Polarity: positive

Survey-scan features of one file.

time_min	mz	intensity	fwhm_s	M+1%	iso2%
17.34	547.491	3.6e1	12	-	-
17.34	304.968	3.1e1	6	-	-
17.34	612.536	2.7e1	3	-	-
17.34	687.520	2.4e1	4	-	-
17.34	562.521	7.0e1	4	-	-
17.34	631.577	6.8e1	27	-	-
17.34	734.753	5.2e1	7	-	-
17.34	706.697	4.9e1	5	-	-
17.34	675.658	3.4e1	6	-	-
17.34	619.438	3.1e1	3	-	-
17.35	566.558	9.2e1	33	-	-
17.35	607.586	6.9e1	26	-	-
17.35	574.529	6.4e1	11	-	-
17.35	649.636	5.6e1	5	-	-
17.35	563.516	4.2e1	12	-	-
17.35	561.505	3.9e1	18	-	-
17.35	566.880	2.7e1	6	-	-
17.35	498.898	2.6e1	8	-	-
17.35	570.482	2.6e1	4	-	-
17.35	492.450	2.3e1	6	-	-
17.35	504.442	2.1e1	3	-	-
17.35	634.875	2.0e1	4	-	-
17.36	650.643	9.6e1	17	-	-
17.36	430.907	6.0e1	8	-	-
17.36	661.630	5.3e1	12	-	-
17.36	577.535	5.0e1	4	-	-
17.36	413.261	5.0e1	3	-	-
17.36	611.628	4.3e1	12	-	-
17.36	643.574	4.3e1	5	-	-
17.36	641.569	3.9e1	6	-	-
17.36	556.582	3.4e1	3	-	-
17.36	535.498	3.3e1	3	-	-
17.36	496.471	3.0e1	3	-	-
17.36	731.701	3.0e1	6	-	-
17.36	542.555	2.6e1	8	-	-
17.36	537.907	2.1e1	6	-	-
17.37	624.629	8.5e1	12	-	-
17.37	524.518	5.9e1	4	-	-
17.37	619.590	5.7e1	8	-	-
17.37	617.564	5.3e1	5	-	-
17.37	663.641	4.6e1	5	-	-
17.37	575.525	4.3e1	6	-	-
17.37	651.655	4.1e1	3	-	-
17.38	609.598	7.1e1	11	-	-
17.38	352.356	6.9e1	4	-	-
17.38	672.633	5.8e1	7	-	-
17.38	682.630	5.6e1	11	-	-
17.38	642.583	5.3e1	9	-	-
17.38	522.502	5.2e1	7	-	-
17.38	611.613	4.4e1	8	-	-
17.38	469.917	4.4e1	10	-	-
17.38	511.486	2.4e1	4	-	-
17.38	401.928	2.3e1	5	-	-
17.39	567.558	5.8e1	6	-	-
17.39	548.502	5.1e1	6	-	-
17.39	560.509	5.0e1	25	-	-
17.39	629.568	4.1e1	8	-	-
17.39	665.670	3.6e1	5	-	-
17.39	685.620	3.3e1	10	-	-
17.39	1022.612	3.1e1	4	-	-
17.39	197.977	2.2e1	3	-	-
17.39	604.570	8.9e1	6	-	-
17.39	638.640	7.8e1	6	-	-
17.39	339.339	2.5e1	9	-	-
17.40	674.644	7.4e1	20	-	-
17.40	633.598	6.7e1	27	-	-
17.40	548.511	6.1e1	16	-	-
17.40	524.510	5.7e1	5	-	-
17.40	684.627	5.0e1	20	-	-
17.40	744.696	3.8e1	7	-	-
17.40	639.654	3.4e1	7	-	-
17.40	671.610	3.3e1	18	-	-
17.40	229.141	3.3e1	6	-	-
17.40	728.711	3.3e1	4	-	-
17.40	539.531	3.2e1	4	-	-
17.40	585.501	3.1e1	3	-	-
17.40	556.571	2.6e1	4	-	-
17.40	433.324	2.6e1	3	-	-
17.40	616.472	2.5e1	2	-	-
17.40	525.506	2.4e1	8	-	-
17.40	519.457	2.4e1	6	-	-
17.41	676.664	7.9e1	5	-	-
17.41	652.661	7.2e1	9	-	-
17.41	696.641	4.8e1	4	-	-
17.41	541.542	3.0e1	7	-	-
17.41	146.978	2.7e1	5	-	-
17.41	746.738	2.6e1	5	-	-
17.42	616.568	6.8e1	24	-	-
17.42	619.583	6.5e1	9	-	-
17.42	579.549	5.8e1	4	-	-
17.42	708.696	4.9e1	3	-	-
17.42	532.477	3.1e1	5	-	-
17.42	687.656	3.1e1	3	-	-
17.42	727.661	2.3e1	4	-	-
17.43	839.442	7.7e1	4	-	-
17.43	799.954	6.9e1	4	-	-
17.43	338.339	6.8e1	14	-	-
17.43	933.499	5.9e1	3	-	-
17.43	1023.626	4.0e1	3	-	-
17.43	1070.467	2.2e1	3	-	-
